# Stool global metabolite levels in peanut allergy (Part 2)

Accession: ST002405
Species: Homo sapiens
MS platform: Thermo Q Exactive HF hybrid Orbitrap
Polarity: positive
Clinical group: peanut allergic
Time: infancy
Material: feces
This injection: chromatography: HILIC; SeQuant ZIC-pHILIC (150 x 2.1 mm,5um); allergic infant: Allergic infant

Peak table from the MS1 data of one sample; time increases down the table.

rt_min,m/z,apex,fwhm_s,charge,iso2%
0.16,354.2839,2.5e5,13,-,-
0.16,237.1864,1.4e5,6,-,-
0.16,86.0608,1.2e5,23,-,-
0.16,195.1237,1.0e5,8,-,-
0.18,171.1495,7.7e5,25,1,-
0.21,151.0970,1.8e5,9,-,-
0.21,168.1236,1.5e5,10,-,-
0.21,125.0717,1.2e5,12,-,-
0.24,123.0559,1.9e5,13,-,-
0.29,128.0712,1.7e5,29,-,-
0.31,163.1332,2.6e5,161,1,-
0.64,234.0778,1.2e5,17,-,-
1.24,112.0875,1.1e5,156,-,-
1.44,338.3411,1.6e5,68,-,-
1.49,90.0556,2.4e5,13,-,-
1.72,139.0182,5.2e5,147,-,-
1.72,90.0556,2.2e5,13,-,-
1.83,338.3416,1.7e5,16,-,-
2.03,90.0556,2.0e5,41,-,-
2.12,81.0536,1.6e5,152,-,-
2.17,146.9806,6.8e5,150,1,-
2.34,168.9463,6.3e5,141,-,-
2.34,131.1183,1.2e5,37,-,-
2.43,103.1236,4.0e5,151,1,-
2.59,116.0711,1.2e5,23,-,-
2.61,234.0776,4.9e5,10,1,2
2.64,135.1019,5.0e5,150,1,-
2.64,152.1285,1.9e5,130,-,-
2.68,171.1131,7.6e5,153,-,-
2.71,823.4105,1.8e5,15,1,13
2.76,384.2055,6.7e5,11,1,-
2.81,338.3420,5.4e5,14,1,-
2.81,389.3440,1.8e5,14,-,-
2.84,452.3219,3.8e5,16,1,-
2.84,354.3384,1.1e5,13,1,-
2.86,326.3064,3.3e5,13,1,-
2.86,284.2955,3.1e5,14,1,-
2.86,405.2884,2.0e5,16,1,-
2.86,347.2497,1.2e5,18,1,-
2.86,300.1998,1.2e5,11,-,-
2.86,312.3251,1.1e5,16,-,-
2.90,328.3216,6.7e5,15,1,-
2.90,283.2632,3.6e5,13,1,-
2.90,284.2942,3.6e5,18,1,-
2.90,280.2354,3.2e5,13,-,-
2.90,354.2640,2.4e5,13,1,-
2.90,303.2324,1.8e5,14,-,-
2.90,347.2466,1.4e5,16,1,-
2.90,279.1584,1.3e5,8,1,-
2.90,306.2781,1.3e5,17,1,62
2.90,312.2545,1.3e5,15,1,49
2.90,394.2873,1.1e5,13,-,-
2.90,380.2815,1.0e5,13,-,-
2.92,277.2172,7.2e5,12,1,-
2.92,111.0446,6.1e5,12,-,-
2.92,318.3006,5.3e5,16,1,-
2.92,316.1372,5.1e5,10,1,-
2.92,293.2116,4.5e5,16,1,-
2.92,316.2851,4.4e5,15,1,-
2.92,297.2431,3.7e5,18,1,-
2.92,281.2478,3.0e5,16,1,-
2.92,306.2801,2.3e5,17,1,35
2.92,326.2104,2.2e5,18,-,-
2.92,314.2693,2.2e5,18,-,-
2.92,319.2280,2.0e5,15,1,-
2.92,348.2911,1.5e5,16,1,-
2.92,329.0041,1.4e5,17,-,-
2.92,312.3273,1.3e5,18,-,-
2.92,378.2659,1.2e5,12,-,-
2.92,296.2595,1.1e5,13,-,-
2.94,534.3466,4.6e5,14,1,-
2.94,286.2381,4.5e5,16,1,-
2.94,200.1179,3.3e5,18,2,-
2.94,311.2217,3.3e5,18,1,-
2.94,326.2126,2.9e5,17,-,-
2.94,281.1734,1.8e5,12,-,-
2.94,407.2028,1.7e5,20,1,-
2.94,312.2523,1.5e5,16,1,42
2.94,329.0065,1.4e5,18,-,-
2.94,269.2124,1.1e5,16,-,-
2.94,241.1808,1.0e5,16,-,-
2.98,388.1822,3.4e5,17,1,-
2.98,149.0239,3.1e5,14,-,-
2.98,283.2641,2.4e5,7,1,-
2.98,331.2661,2.3e5,16,-,-
2.98,327.0086,1.6e5,16,-,-
2.98,302.2312,1.5e5,18,-,-
2.98,319.2254,1.5e5,21,1,-
2.98,241.1797,1.5e5,17,-,-
2.98,578.4045,1.4e5,17,1,-
2.98,348.2884,1.2e5,19,1,-
2.98,327.2159,1.2e5,12,-,-
2.98,335.2200,1.1e5,25,-,-
2.98,315.1936,1.1e5,12,-,-
2.98,301.2918,1.1e5,18,-,-
2.98,83.0499,1.0e5,16,-,-
2.98,299.2595,1.0e5,20,-,-
3.01,177.0550,5.9e5,12,1,-
3.01,267.1235,3.5e5,17,1,-
3.01,313.2387,2.3e5,17,-,-
3.01,105.0705,2.1e5,13,-,-
3.01,270.1863,1.8e5,17,-,-
3.01,246.0978,1.7e5,10,-,-
3.01,330.1147,1.6e5,18,1,-
3.01,332.2810,1.6e5,17,-,-
3.01,308.2200,1.6e5,17,-,-
3.01,301.2113,1.5e5,17,-,-
3.01,335.1981,1.4e5,12,-,-
3.01,399.2302,1.1e5,22,-,-
3.01,243.1955,1.0e5,13,-,-
3.01,300.2518,1.0e5,15,-,-
3.04,258.2069,5.9e5,15,-,-
3.04,301.2142,1.6e5,12,-,-
3.04,309.2072,1.5e5,17,-,-
3.04,345.2732,1.4e5,12,-,-
3.04,335.1958,1.4e5,12,-,-
3.04,313.2355,1.3e5,20,-,-
3.04,317.2702,1.3e5,10,-,-
3.06,246.1490,4.7e5,12,1,-
3.06,316.1376,4.5e5,10,1,-
3.06,332.2208,4.3e5,8,1,-
3.06,295.1917,2.2e5,15,-,-
3.06,302.2337,2.0e5,13,-,-
3.06,296.1841,1.6e5,15,-,-
3.06,177.1139,1.5e5,8,-,-
3.06,332.2781,1.2e5,14,-,-
3.06,327.0096,1.0e5,8,-,-
3.10,316.2122,7.7e5,12,1,-
3.10,315.1341,6.0e5,12,-,-
3.10,550.3437,4.9e5,17,1,-
3.10,550.3397,4.9e5,17,1,-
3.10,218.0672,2.4e5,12,-,-
3.10,328.1537,2.0e5,16,1,-
3.10,215.1582,1.7e5,12,-,-
3.10,330.1173,1.7e5,19,1,-
3.10,267.0614,1.6e5,12,-,-
3.10,551.3429,1.4e5,15,-,-
3.10,267.1869,1.4e5,10,1,-
3.10,273.1247,1.4e5,14,-,-
3.10,267.1843,1.4e5,25,1,-
3.10,246.0989,1.3e5,18,-,-
3.10,346.2610,1.2e5,17,-,-
3.10,270.1844,1.1e5,15,-,-
3.10,255.1142,1.1e5,8,-,-
3.12,287.1969,5.0e5,12,1,-
3.12,475.2938,4.7e5,14,1,-
3.12,251.1275,4.2e5,10,-,-
3.12,213.0916,2.1e5,18,-,-
3.12,328.1558,1.9e5,17,1,-
3.12,272.1285,1.8e5,20,-,-
3.12,321.1823,1.6e5,14,-,-
3.12,267.0630,1.6e5,15,-,-
3.12,321.1792,1.5e5,12,-,-
3.12,183.0787,1.5e5,12,-,-
3.12,317.2450,1.5e5,12,-,-
3.12,255.1120,1.3e5,8,-,-
3.12,344.2447,1.2e5,19,-,-
3.12,158.1544,1.1e5,23,-,-
3.12,286.1810,1.1e5,16,-,-
3.15,475.2900,4.0e5,15,1,-
3.15,370.2063,3.4e5,17,1,-
3.15,200.0743,3.3e5,10,-,-
3.15,224.1860,1.8e5,18,-,-
3.15,207.1593,1.8e5,17,-,-
3.15,228.1962,1.8e5,23,-,-
3.15,132.1024,1.7e5,12,-,-
3.15,300.2544,1.6e5,17,-,-
3.15,317.2425,1.5e5,10,-,-
3.15,273.1226,1.4e5,25,-,-
3.15,351.1576,1.3e5,20,-,-
3.15,139.0184,1.2e5,32,-,-
3.15,224.1285,1.1e5,14,-,-
3.17,370.2030,3.6e5,15,1,-
3.17,239.0306,2.3e5,16,-,-
3.17,224.1864,1.6e5,13,-,-
3.17,408.3092,1.2e5,15,-,-
3.17,628.3834,1.1e5,16,-,-
3.20,368.1906,2.6e5,20,1,-
3.20,167.9940,1.5e5,14,-,-
3.20,163.1122,1.4e5,13,-,-
3.20,259.1512,1.4e5,16,-,-
3.23,220.0463,7.2e5,10,-,-
3.23,213.2170,3.8e5,11,1,-
3.23,344.2531,3.0e5,14,-,-
3.23,219.0621,1.6e5,8,-,-
3.23,587.2890,1.4e5,18,-,-
3.23,379.2470,1.4e5,15,-,-
3.23,251.1855,1.4e5,11,-,-
3.23,400.3414,1.3e5,20,-,-
3.23,273.1798,1.1e5,10,-,-
3.23,180.1597,1.0e5,32,-,-
3.26,564.3575,7.1e5,11,1,-
3.26,130.0325,5.4e5,16,-,-
3.26,331.2183,5.4e5,8,-,-
3.26,196.1449,5.0e5,13,-,-
3.26,368.1875,3.3e5,18,1,-
3.26,589.3005,3.1e5,20,1,-
3.26,608.3828,2.9e5,15,1,-
3.26,589.3056,2.9e5,15,1,-
3.26,583.2585,2.6e5,16,1,-
